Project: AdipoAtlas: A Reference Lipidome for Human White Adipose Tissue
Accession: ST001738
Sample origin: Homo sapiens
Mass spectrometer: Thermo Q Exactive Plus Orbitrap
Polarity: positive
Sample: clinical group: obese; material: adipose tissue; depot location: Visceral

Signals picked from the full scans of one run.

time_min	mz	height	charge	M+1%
7.94	401.762	3.3e5	2	55
7.94	1073.832	2.7e5	2	102
7.94	176.142	2.6e5	-	-
7.94	573.708	2.5e5	-	-
7.95	400.764	8.9e5	-	-
7.95	392.280	7.2e5	2	29
7.95	384.291	4.0e5	2	39
7.95	721.540	3.9e5	2	69
7.95	732.037	3.8e5	2	77
7.95	715.540	2.7e5	-	-
7.96	723.540	9.8e5	1	51
7.97	801.543	5.3e5	1	44
7.97	687.545	4.7e5	1	40
7.97	370.759	4.1e5	-	-
7.97	1076.841	2.5e5	2	87
7.97	739.515	2.3e5	-	-
7.97	761.628	1.9e5	1	52
7.98	636.497	4.1e5	-	-
7.98	716.042	2.3e5	2	54
7.98	159.970	1.5e6	-	-
7.98	383.789	6.3e5	-	-
7.99	428.374	1.3e6	1	28
7.99	711.541	8.1e5	-	-
7.99	442.229	3.2e5	-	-
7.99	851.546	2.0e5	-	-
8.00	158.013	1.3e6	-	-
8.00	214.085	5.3e5	-	-
8.00	364.257	3.5e5	-	-
8.00	386.749	2.4e5	-	-
8.00	722.589	1.9e5	-	-
8.01	377.762	4.3e5	2	43
8.01	160.023	2.7e5	-	-
8.02	708.532	3.9e5	2	81
8.02	574.043	3.3e5	-	-
8.02	712.545	3.0e5	-	-
8.03	164.128	2.4e6	1	7
8.03	357.249	8.5e5	2	41
8.03	721.586	4.8e5	-	-
8.04	697.526	2.1e6	1	40
8.04	673.528	1.5e6	1	55
8.04	713.500	3.7e5	1	38
8.04	230.187	4.3e5	1	18
8.05	175.985	1.3e6	-	-
8.05	603.059	2.7e5	-	-
8.06	214.095	4.9e5	-	-
8.07	180.979	1.3e6	-	-
8.07	661.528	9.8e5	1	35
8.07	301.012	2.3e5	-	-
8.08	424.342	2.2e6	1	26
8.08	562.344	2.0e6	2	59
8.08	508.377	1.8e6	1	31
8.08	165.051	1.5e6	-	-
8.08	518.318	4.7e5	-	-
8.08	837.682	4.1e5	-	-
8.08	760.586	3.3e5	-	-
8.08	414.358	2.7e5	-	-
8.09	719.570	1.5e6	1	39
8.09	671.501	4.4e5	1	17
8.09	686.472	4.1e5	-	-
8.09	694.517	2.4e5	2	92
8.09	205.086	2.1e5	-	-
8.10	363.747	8.1e5	2	38
8.10	666.486	2.9e5	2	67
8.11	343.233	1.3e6	2	38
8.11	214.084	5.6e5	-	-
8.11	372.733	3.6e5	-	-
8.11	355.758	2.9e5	2	55
8.11	745.481	2.3e5	-	-
8.12	670.498	2.0e6	-	-
8.12	685.468	1.0e6	-	-
8.12	568.340	2.9e5	-	-
8.13	506.361	2.2e6	1	28
8.13	223.097	3.1e5	-	-
8.15	717.555	2.6e5	-	-
8.15	422.326	2.2e5	-	-
8.16	398.327	1.5e6	1	24
8.16	158.154	7.1e5	-	-
8.16	222.005	5.8e5	-	-
8.16	494.361	4.5e5	1	30
8.16	566.322	3.9e5	1	45
8.16	280.954	3.6e5	-	-
8.17	262.982	4.7e5	-	-
8.18	459.268	2.7e5	-	-
8.19	158.973	7.7e5	-	-
8.19	562.328	2.3e5	1	38
8.20	546.355	1.4e6	1	30
8.20	170.027	2.0e5	-	-
8.21	386.327	1.9e5	-	-
8.23	158.013	1.7e6	-	-
8.23	502.327	1.4e6	1	25
8.23	528.394	1.4e6	-	-
8.23	184.073	1.2e6	-	-
8.23	567.356	7.1e5	1	31
8.23	284.177	3.7e5	2	27
8.23	560.312	3.4e5	1	26
8.23	518.302	3.3e5	1	38
8.23	167.049	3.1e5	-	-
8.23	159.970	1.7e6	-	-
8.23	163.098	3.7e5	-	-
8.24	431.244	3.4e5	2	34
